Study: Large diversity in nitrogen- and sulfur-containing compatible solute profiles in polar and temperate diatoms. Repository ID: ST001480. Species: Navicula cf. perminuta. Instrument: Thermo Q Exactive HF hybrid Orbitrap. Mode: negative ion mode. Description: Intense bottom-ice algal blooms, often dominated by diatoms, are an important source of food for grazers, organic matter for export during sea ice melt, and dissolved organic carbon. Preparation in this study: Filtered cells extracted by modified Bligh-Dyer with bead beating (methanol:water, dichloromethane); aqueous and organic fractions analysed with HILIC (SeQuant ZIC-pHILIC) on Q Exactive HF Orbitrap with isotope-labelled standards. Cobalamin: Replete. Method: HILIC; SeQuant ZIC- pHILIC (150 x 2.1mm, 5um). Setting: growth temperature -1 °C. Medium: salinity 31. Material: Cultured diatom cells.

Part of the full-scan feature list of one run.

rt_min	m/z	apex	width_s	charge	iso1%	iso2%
10.44	74.024	3.6e5	27	-	-	-
10.45	289.070	5.9e5	6	-	-	-
10.45	119.053	2.4e5	17	-	-	-
10.45	291.067	2.1e5	9	-	-	-
10.45	149.024	1.7e5	7	-	-	-
10.45	346.872	1.3e5	7	-	-	-
10.45	213.087	8.1e4	5	-	-	-
10.47	60.869	4.3e5	11	-	-	-
10.47	372.152	2.8e5	11	-	-	-
10.47	247.041	1.2e5	13	-	-	-
10.48	61.036	2.6e5	41	-	-	-
10.48	204.051	1.7e5	12	-	-	-
10.48	172.025	1.6e5	9	-	-	-
10.48	166.043	1.1e5	6	-	-	-
10.50	60.966	3.1e5	14	-	-	-
10.50	275.075	2.3e5	6	-	-	-
10.50	173.046	1.0e5	6	-	-	-
10.51	60.957	3.3e5	31	-	-	-
10.51	256.237	1.4e5	21	-	-	-
10.51	171.138	1.3e5	20	-	-	-
10.53	60.763	1.2e5	7	-	-	-
10.53	112.039	7.0e4	7	-	-	-
10.54	346.134	2.1e5	12	-	-	-
10.54	367.113	1.7e5	11	-	-	-
10.54	254.698	1.6e5	13	-	-	-
10.54	61.009	1.3e5	14	-	-	-
10.54	103.998	1.2e5	11	-	-	-
10.57	301.141	3.4e5	12	-	-	-
10.57	60.980	3.0e5	9	-	-	-
10.57	61.027	2.9e5	42	-	-	-
10.57	115.039	1.7e5	105	-	-	-
10.57	125.035	1.1e5	7	-	-	-
10.59	298.115	6.1e5	14	-	-	-
10.59	234.135	5.2e5	13	-	-	-
10.59	187.061	1.3e5	7	-	-	-
10.59	154.017	1.0e5	10	-	-	-
10.60	197.043	2.8e5	14	-	-	-
10.60	404.560	2.7e5	25	-	-	-
10.60	123.901	2.5e5	26	-	-	-
10.60	60.973	1.7e5	30	-	-	-
10.62	339.905	1.9e5	61	-	-	-
10.62	117.928	1.7e5	13	-	-	-
10.63	61.017	3.6e5	5	-	-	-
10.65	60.958	1.3e5	7	-	-	-
10.65	312.899	1.2e5	8	-	-	-
10.66	292.892	5.7e5	15	-	-	-
10.66	114.935	2.6e5	8	-	-	-
10.66	195.906	2.4e5	8	-	-	-
10.66	61.036	2.2e5	6	-	-	-
10.66	280.980	1.4e5	16	-	-	-
10.68	155.946	4.9e5	16	-	-	-
10.68	210.931	4.4e5	10	-	-	-
10.68	337.907	4.3e5	162	-	-	-
10.68	286.912	3.4e5	13	-	-	-
10.68	77.968	2.8e5	22	-	-	-
10.68	96.984	2.5e5	24	-	-	-
10.68	234.922	2.2e5	6	-	-	-
10.68	370.869	1.9e5	7	-	-	-
10.68	272.884	1.5e5	22	-	-	-
10.68	293.891	1.4e5	8	-	-	-
10.68	209.934	1.3e5	5	-	-	-
10.69	156.943	3.5e5	17	-	-	-
10.69	233.924	3.1e5	12	-	-	-
10.69	213.074	2.1e5	5	-	-	-
10.69	95.975	2.0e5	20	-	-	-
10.69	118.980	2.0e5	22	-	-	-
10.69	187.061	1.8e5	26	-	-	-
10.69	193.035	1.6e5	16	-	-	-
10.69	311.169	1.5e5	16	-	-	-
10.69	136.936	1.5e5	15	-	-	-
10.71	61.028	2.2e5	4	-	-	-
10.71	150.937	9.9e4	7	-	-	-
10.72	60.869	5.5e5	17	-	-	-
10.72	78.966	2.6e5	19	-	-	-
10.72	164.035	1.9e5	50	-	-	-
10.72	157.012	1.1e5	9	-	-	-
10.74	68.013	5.0e5	12	-	-	-
10.74	108.019	2.4e5	7	-	-	-
10.74	288.909	1.9e5	14	-	-	-
10.74	146.072	1.6e5	8	-	-	-
10.74	144.056	1.5e5	11	-	-	-
10.74	137.035	1.4e5	34	-	-	-
10.74	228.915	1.2e5	7	-	-	-
10.74	190.073	1.1e5	12	-	-	-
10.74	283.638	9.5e4	13	-	-	-
10.75	120.056	4.7e5	8	-	-	-
10.75	133.051	2.8e5	12	-	-	-
10.75	72.992	1.8e5	28	-	-	-
10.75	134.972	1.2e5	21	-	-	-
10.77	82.029	5.6e5	8	-	-	-
10.77	66.009	5.4e5	8	-	-	-
10.77	131.035	4.5e5	15	-	-	-
10.77	122.035	4.4e5	8	-	-	-
10.77	110.035	3.5e5	11	-	-	-
10.77	111.055	3.1e5	11	-	-	-
10.77	90.009	2.5e5	8	-	-	-
10.77	97.040	2.1e5	14	-	-	-
10.77	99.019	1.9e5	45	-	-	-
10.77	84.008	1.8e5	128	-	-	-
10.77	173.082	1.4e5	11	-	-	-
